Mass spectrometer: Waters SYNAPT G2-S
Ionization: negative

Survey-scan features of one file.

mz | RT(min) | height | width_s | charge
752.195 | 7.62 | 1.1e3 | 10 | -
351.215 | 7.62 | 8.0e2 | 6 | -
375.066 | 7.62 | 7.8e2 | 4 | -
345.170 | 7.62 | 5.7e2 | 12 | -
603.277 | 7.62 | 3.8e2 | 9 | -
301.059 | 7.62 | 3.1e2 | 6 | -
955.545 | 7.62 | 2.8e2 | 17 | -
385.938 | 7.62 | 2.7e2 | 7 | -
341.004 | 7.64 | 1.1e3 | 6 | -
281.139 | 7.64 | 9.2e2 | 16 | -
652.584 | 7.64 | 4.9e2 | 11 | -
447.109 | 7.64 | 3.3e2 | 29 | -
684.210 | 7.66 | 1.4e3 | 10 | 1
395.208 | 7.66 | 3.7e2 | 12 | -
546.248 | 7.66 | 3.4e2 | 18 | -
407.280 | 7.67 | 1.7e3 | 7 | -
125.097 | 7.67 | 1.5e3 | 5 | -
515.121 | 7.67 | 1.3e3 | 5 | -
453.210 | 7.67 | 1.0e3 | 7 | -
475.267 | 7.67 | 9.5e2 | 7 | -
582.880 | 7.67 | 6.4e2 | 40 | -
753.200 | 7.67 | 4.1e2 | 9 | -
590.344 | 7.67 | 3.5e2 | 13 | -
661.265 | 7.67 | 3.3e2 | 10 | -
614.332 | 7.67 | 3.2e2 | 9 | -
832.516 | 7.69 | 5.1e2 | 9 | -
769.552 | 7.69 | 3.7e2 | 19 | -
288.620 | 7.72 | 6.9e2 | 24 | -
475.142 | 7.72 | 5.4e2 | 53 | -
325.185 | 7.72 | 3.7e2 | 17 | -
913.575 | 7.72 | 2.9e2 | 7 | -
317.175 | 7.72 | 2.6e2 | 11 | -
589.261 | 7.74 | 1.1e3 | 7 | -
227.129 | 7.74 | 3.9e2 | 9 | -
809.514 | 7.74 | 3.6e2 | 39 | -
269.138 | 7.74 | 3.3e2 | 22 | -
358.144 | 7.74 | 3.2e2 | 34 | -
213.014 | 7.74 | 3.1e2 | 14 | -
393.191 | 7.74 | 2.5e2 | 10 | -
888.554 | 7.75 | 6.1e2 | 9 | -
